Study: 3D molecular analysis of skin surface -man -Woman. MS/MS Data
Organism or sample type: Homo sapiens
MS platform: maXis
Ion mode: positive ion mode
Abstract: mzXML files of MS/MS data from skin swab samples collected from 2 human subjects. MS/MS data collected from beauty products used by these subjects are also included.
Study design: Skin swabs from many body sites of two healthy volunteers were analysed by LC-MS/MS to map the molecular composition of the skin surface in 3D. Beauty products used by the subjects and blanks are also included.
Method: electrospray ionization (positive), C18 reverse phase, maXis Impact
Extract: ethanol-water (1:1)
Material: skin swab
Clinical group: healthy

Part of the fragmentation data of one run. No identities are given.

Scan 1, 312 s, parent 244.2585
MAIN PEAKS (>15%) at m/z 76.8888 97.9869 129.0888 135.0468 165.1300 170.0122 174.0611 183.1737 209.1539 216.1046 219.1465 220.0874 224.0856 226.0953 227.1949 229.1762 242.1297.

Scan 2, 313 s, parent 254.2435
MAIN PEAKS (>15%) at m/z 97.0612 153.1579 177.1284 185.1562 193.1211 195.1316 195.1511 197.0827 211.0060 214.1458 219.2054 239.0548 252.0816.

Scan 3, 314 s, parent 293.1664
MAIN PEAKS (>15%) at m/z 123.9334 134.9705 139.0333 140.0466 151.1178 165.0507 179.8406 192.8667 194.1597 215.0584 219.0963 219.1346 224.1243 233.1859 241.0871 249.1890 249.7486 252.9798 257.1853 270.0590 271.1460 273.1884 273.2213 274.8291 275.2086 276.2072 291.1328 291.1566 291.1924 291.2279.

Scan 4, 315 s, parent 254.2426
MAIN PEAKS (>15%) at m/z 85.0806 108.1124 137.1366 149.0235 153.1333 157.8587 160.9091 196.0559 213.0986 219.1642 219.2231 224.2309 227.1410 252.1223.

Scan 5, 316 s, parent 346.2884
MAIN PEAKS (>15%) at m/z 99.0994 102.0113 148.1235 181.2100 186.2331 201.0818 217.8874 227.2017 228.1983 233.1011 233.1588 239.8929 240.7259 259.1652 261.1138 262.7082 266.7302 296.7121 303.2064 307.2679 311.2299 344.1540 344.2943 344.7339.
OTHER PEAKS (<15%) at m/z 228.2735 261.8927 263.7222 344.1798.

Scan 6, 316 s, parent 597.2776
MAIN PEAKS (>15%) at m/z 123.0444 123.1195 135.0770 179.0277 192.9250 234.7327 241.1090 281.1243 289.2142 301.2030 305.8809 335.2255 338.1911 351.1231 365.1416 395.1997 397.1925 421.2223 435.2378 437.2831 440.1179 449.1368 449.1832 472.1642 527.3928 527.5847 533.3239 538.2442 550.2561 553.0610 563.3120 577.3699 578.2952 595.2829 595.3598 597.2850.

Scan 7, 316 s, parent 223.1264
MAIN PEAKS (>15%) at m/z 102.8634 141.9635 142.9755 162.0778 183.1308 203.1786 204.1302 204.1728 223.1303.
OTHER PEAKS (<15%) at m/z 152.9955.

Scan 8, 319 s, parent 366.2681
MAIN PEAKS (>15%) at m/z 110.0706 111.0564 111.8611 133.1018 138.1266 143.1015 171.0753 187.1140 188.1145 214.2653 225.0520 244.2061 251.1692 253.1097 264.9095 297.7172 318.2882 320.2549 324.0881 329.2069 334.6570 348.2636 349.1935 364.1417 366.2730.
OTHER PEAKS (<15%) at m/z 101.9710 157.8687 192.7839 323.0821 329.7994 354.2139.

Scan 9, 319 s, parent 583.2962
MAIN PEAKS (>15%) at m/z 95.0850 104.1003 131.9744 153.0889 163.1055 172.1052 181.0491 181.0839 183.1063 186.8881 224.9624 227.1320 236.1098 250.0035 253.1445 258.2398 277.1426 278.1519 295.1505 301.1026 348.1864 349.1712 373.2333 391.8000 397.2372 398.1923 423.2340 511.7859 521.2397 545.3457 568.3109 568.6858 569.2968 570.3007 580.3408 581.3157.

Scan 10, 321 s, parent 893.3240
MAIN PEAKS (>15%) at m/z 117.0372 119.0808 130.8907 132.0866 137.0574 145.0311 145.1039 175.0843 177.0555 179.2115 184.0707 187.0788 222.0555 234.0593 243.1096 249.0888 267.1106 283.1000 284.1626 312.2962 327.1664 331.1566 334.1259 355.1263 356.1246 363.0945 363.1628 379.3880 423.2508 425.0995 468.1679 699.2782 728.0983 854.3972 860.4875 862.5614.

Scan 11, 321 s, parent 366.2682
MAIN PEAKS (>15%) at m/z 87.0137 145.0679 156.0833 163.1387 185.1402 197.0801 199.9826 203.8800 206.0884 209.1225 227.7565 231.1150 244.1814 257.1888 269.1051 272.0320 273.9030 283.0866 304.1567 305.1746 307.1806 318.1891 319.1840 324.0598 333.1661 339.1837 341.2285 348.2833 361.2007 364.2142 364.6854 366.2644.

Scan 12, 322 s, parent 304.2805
MAIN PEAKS (>15%) at m/z 107.0885 137.0901 160.9244 179.9690 191.0773 201.1101 207.1413 211.1104 211.1971 238.2465 268.2629 269.2848 283.1436 285.0928 285.1499 286.2742 287.2038 287.2785 302.1607 304.2833.
OTHER PEAKS (<15%) at m/z 87.0193 193.9493 194.0020 231.0878 251.2359 256.2658 259.1236 263.0923 269.2586 288.8725 293.9962 301.2065 302.2679.

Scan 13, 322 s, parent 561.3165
MAIN PEAKS (>15%) at m/z 87.9184 113.1003 121.0939 125.0974 177.0095 211.0843 214.0645 227.1295 229.0440 232.0661 264.1555 278.1854 294.1498 299.1892 307.1946 319.1841 332.2767 350.8883 352.2579 355.2227 373.2159 374.2380 377.1970 387.2354 390.2183 397.2247 401.2291 402.2182 403.2088 415.2065 415.2400 506.2453 525.2968 528.8565 545.2998 561.3113.

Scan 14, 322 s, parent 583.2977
MAIN PEAKS (>15%) at m/z 135.0817 201.7966 209.0938 221.9725 237.2307 291.1943 313.2241 365.2177 378.2298 455.1210 548.4042 558.2265 563.3168 580.3710 581.3068 581.3450 581.3550 583.3055.
OTHER PEAKS (<15%) at m/z 128.9352 189.0441 245.1279 267.1546 280.2674 307.1877 359.1497 411.1689 453.2420 473.2505 503.7719 529.3006 553.3794 564.3187 565.3452 567.3358 580.2833 580.3169.

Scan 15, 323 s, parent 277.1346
MAIN PEAKS (>15%) at m/z 121.1006 128.0081 135.0170 147.1201 149.0529 155.1053 184.9670 219.1822 221.1817 254.0927 257.0710 257.2721 261.2105 268.0876 275.1663.

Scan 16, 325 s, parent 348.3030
MAIN PEAKS (>15%) at m/z 100.0747 105.0776 111.1132 122.9695 125.9917 136.1132 189.1400 199.0663 209.1285 217.0717 227.1984 229.9034 237.0991 252.2686 259.1463 278.1325 278.2520 289.1434 297.3676 299.0518 302.9295 307.1740 329.3556 330.1797 330.2925 331.1569 331.2982 332.1899 339.2501 339.6865 341.1958 346.1622 346.1992 346.2931.

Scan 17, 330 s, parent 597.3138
MAIN PEAKS (>15%) at m/z 114.0887 123.0796 125.0593 155.1074 176.0757 189.0875 193.0906 245.1375 251.1312 267.1688 274.1925 279.1551 286.2798 353.2180 361.2077 414.2249 433.2505 461.2038 477.2371 495.3190 540.3232 559.1664 578.3996 583.3098 591.7929 595.3436 595.4784.
OTHER PEAKS (<15%) at m/z 184.0771 270.2061 355.1770 381.1767 451.1250 535.3843 569.2171 579.3717 593.3093.

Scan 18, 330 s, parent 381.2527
MAIN PEAKS (>15%) at m/z 124.0087 137.0945 139.0708 179.0008 180.9553 203.1017 207.0980 221.0420 257.1438 276.9779 297.6827 309.1542 318.6823 323.2178 326.2198 356.1154 358.7230 363.2457 377.9969 378.1556 378.8293 378.9068 379.2378.

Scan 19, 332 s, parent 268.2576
MAIN PEAKS (>15%) at m/z 96.0988 107.0821 111.0626 119.0220 156.0408 191.0632 191.1485 198.1290 199.0911 229.1129 230.2168 244.8596 250.1733 250.2520 268.2602.

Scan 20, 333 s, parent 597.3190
MAIN PEAKS (>15%) at m/z 149.0913 152.9977 186.0563 193.1247 213.0490 226.1463 233.1158 249.1008 255.0415 269.1405 281.1204 283.1564 294.8767 317.2058 347.2136 358.9905 401.2360 401.2758 407.2103 409.2411 421.2459 430.3263 503.2868 512.9072 531.7979 554.0854 559.3591 571.7697 575.2826 581.0014 583.3065 594.2985 595.3425 597.3252.
OTHER PEAKS (<15%) at m/z 245.0775 261.1551.

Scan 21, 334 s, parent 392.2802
MAIN PEAKS (>15%) at m/z 104.0535 110.0726 119.0806 123.0420 126.0517 137.0548 156.0805 157.0992 167.0381 213.1129 236.2288 255.0637 260.7403 281.1690 299.2539 301.2094 303.1503 308.8602 310.3030 324.2014 334.6748 336.7316 339.1427 347.1432 373.2329 373.2867 374.2333 375.2505 377.2348 389.8322 390.1585 390.1978 390.2843 390.3157.

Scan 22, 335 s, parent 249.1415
MAIN PEAKS (>15%) at m/z 104.0618 115.9629 135.0526 136.1129 168.9396 191.9612 233.1525 247.1385.

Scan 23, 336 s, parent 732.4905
MAIN PEAKS (>15%) at m/z 282.2774 300.2873 318.3002 319.3039 320.3014 437.1891 438.1976.
OTHER PEAKS (<15%) at m/z 91.0531 123.1217 172.0270 177.0492 180.9556 215.7539 221.1904 239.1690 254.2956 260.2173 265.2727 270.2745 283.2824 312.7592 316.3067 331.1747 335.1672 407.2433 525.8079 530.6201 533.2780 541.0600 569.7690 589.3464 631.3622 714.4466 715.4578 729.0761 730.3988.

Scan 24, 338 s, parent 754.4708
MAIN PEAKS (>15%) at m/z 437.1916 438.1950 439.2104.
OTHER PEAKS (<15%) at m/z 109.0624 168.1103 185.0779 189.1179 199.0577 201.1355 214.1169 241.2141 245.0718 249.0417 251.1190 257.0644 263.0697 281.1344 323.1897 327.1484 330.2517 337.2365 338.1106 339.1765 340.1522 399.2419 406.1917 438.2535 497.0445 498.3854 537.8010 583.2501 588.6943 592.2588 672.2369 675.3470 709.2850.

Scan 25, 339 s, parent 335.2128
MAIN PEAKS (>15%) at m/z 91.0588 95.0851 105.0713 109.0998 127.9494 135.0585 151.1131 152.0835 153.0373 167.0642 171.0260 186.2358 189.0276 206.8091 216.0551 223.2048 232.1448 261.1813 284.2796 287.1295 321.3067 322.7032 329.9370 331.7399 331.9393 332.0227 333.2004 333.2424.

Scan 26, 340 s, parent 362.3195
MAIN PEAKS (>15%) at m/z 102.0515 120.0624 135.0540 148.0049 160.9901 165.8958 171.1120 182.0658 215.1259 243.0973 246.1448 249.1800 250.0762 279.2780 285.3080 287.7809 291.2623 294.1465 307.1947 308.3050 311.2371 315.1609 321.0358 326.3121 329.7203 344.3117 345.2701 345.3185 352.6807 359.1837 359.2139.

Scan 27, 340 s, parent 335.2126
MAIN PEAKS (>15%) at m/z 105.0673 111.0439 175.1212 177.8659 207.1299 209.1168 214.9975 215.1346 215.7978 216.0845 245.0625 245.1497 247.7838 258.2881 264.1976 267.0034 275.1959 280.1608 287.1465 295.2159 319.1877 319.2339 325.8071 333.1978.

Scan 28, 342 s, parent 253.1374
MAIN PEAKS (>15%) at m/z 109.0999 137.1017 185.9834 218.1902 219.1320 220.0788 231.0818 251.1739 253.1369.
OTHER PEAKS (<15%) at m/z 159.9689 251.1275 251.3020.

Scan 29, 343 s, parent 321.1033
MAIN PEAKS (>15%) at m/z 111.1130 135.1117 140.0608 148.0847 158.0163 164.0780 176.0838 179.1927 196.9012 206.0455 209.0879 219.1171 224.0977 227.1140 233.1162 247.1730 247.2419 263.1664 273.1852 273.2280 274.1631 283.1233 297.0926 300.0744 301.2153 301.2858 305.2475 319.1447 319.2015.
OTHER PEAKS (<15%) at m/z 312.1926.

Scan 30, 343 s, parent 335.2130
MAIN PEAKS (>15%) at m/z 110.0728 135.0770 151.0641 164.0703 182.7914 199.1138 200.9576 204.1499 213.8577 217.0919 219.2261 222.1236 223.1304 226.9521 245.1090 246.7320 253.2776 259.2036 264.2362 265.7882 279.1587 285.2841 289.2242 292.8914 297.0617 311.1806 314.1615 315.1642 319.1802 319.7886 324.1814 330.0887 331.7941 333.2087.

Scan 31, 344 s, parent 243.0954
MAIN PEAKS (>15%) at m/z 91.1081 109.0644 109.0997 114.9535 130.9680 154.9663 158.9584 165.0201 167.1361 169.1026 169.1673 171.0493 186.0429 189.1342 190.1730 201.1833 203.1728 204.1073 216.0549 226.2091 227.1920 230.2502 234.1200.

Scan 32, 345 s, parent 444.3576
MAIN PEAKS (>15%) at m/z 109.8515 121.0632 125.0883 141.0518 162.0675 181.1001 213.1568 239.0088 243.9511 260.1593 265.1493 283.1601 289.1158 299.1786 322.1991 325.2679 326.2817 333.0932 366.1956 367.2247 370.1636 370.2057 373.2295 385.1821 386.1906 419.1535 421.6592 423.2505 424.7136 427.3222 436.2180 437.2579 441.7350 442.1660 442.2162 442.2455.

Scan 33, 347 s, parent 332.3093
MAIN PEAKS (>15%) at m/z 105.0344 149.0598 150.0608.
OTHER PEAKS (<15%) at m/z 135.1138 136.1453 151.0696 179.0007 191.0632 219.0461 222.1827 232.2870 233.2557 236.1646 250.0253 284.2930 293.9035 296.0605 296.2965 297.2913 310.1453 314.3023 315.1073 316.2813 327.0470 330.2583.

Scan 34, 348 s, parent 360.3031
MAIN PEAKS (>15%) at m/z 106.0384 107.0842 132.1009 150.1089 163.0763 188.0625 201.1464 202.1497 211.9320 225.2280 255.2323 269.3006 277.2197 297.2913 305.1845 325.2462 326.3014 335.2140 341.2279 341.2684 343.2051 343.2522 344.3232.

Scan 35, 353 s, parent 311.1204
MAIN PEAKS (>15%) at m/z 111.1130 142.9360 143.0682 149.0608 151.0982 245.1836 254.8669 264.0840 269.1668 293.2089 309.1331 311.1241.
OTHER PEAKS (<15%) at m/z 91.0568 135.8297 144.8257 153.1899 195.1427 233.0704 240.1794 273.1884 275.2384 288.1013 293.8696 295.2394 296.2834 309.1696.

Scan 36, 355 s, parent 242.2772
MAIN PEAKS (>15%) at m/z 127.1177 149.1352 163.1487 197.1882 205.1806 217.0339 223.1629 225.1896 225.9157 240.1300.

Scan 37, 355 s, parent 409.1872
MAIN PEAKS (>15%) at m/z 95.0889 137.0992 149.1352 152.1153 154.9786 209.0503 215.7741 216.2012 223.1659 231.2055 231.7566 258.0575 259.1649 260.7920 274.0839 298.2119 298.2428 317.2132 343.1264 349.2865 351.1787 354.7684 367.1711 373.1678 407.0019 407.1625 407.2297 407.2891.

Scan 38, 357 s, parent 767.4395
MAIN PEAKS (>15%) at m/z 129.0729 153.0814 190.1152 209.0732 225.0160 245.1336 296.8658 311.1451 319.1976 323.1640 335.2212 343.1402 391.1498 397.2195 409.2090 411.2810 440.2507 455.2347 505.3579 511.3702 571.3510 580.3396 583.3402 595.9542 632.7671 657.1240 670.4564 701.3917 703.4806 705.4034 723.3732 733.4396 763.4238 764.4358 765.3057 765.4244.

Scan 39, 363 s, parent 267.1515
MAIN PEAKS (>15%) at m/z 135.1185 147.1198 148.0870 157.0968 165.0993 187.0242 189.1341 195.1733 209.1827 212.1437 212.1843 221.1605.

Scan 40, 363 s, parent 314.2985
MAIN PEAKS (>15%) at m/z 95.0908 158.0738 296.2940 297.2971 312.3245.
OTHER PEAKS (<15%) at m/z 94.0611 105.0345 107.0822 109.0997 141.0660 141.1251 148.0265 149.0651 167.1386 187.1031 205.1093 212.1379 225.2128 236.2382 247.1541 253.2078 257.9456 262.2307 266.2888 267.2372 267.2827 275.1261 278.2780 279.2849 285.1025 293.1944 294.2158 295.2120 297.2125 311.1839 311.6932.
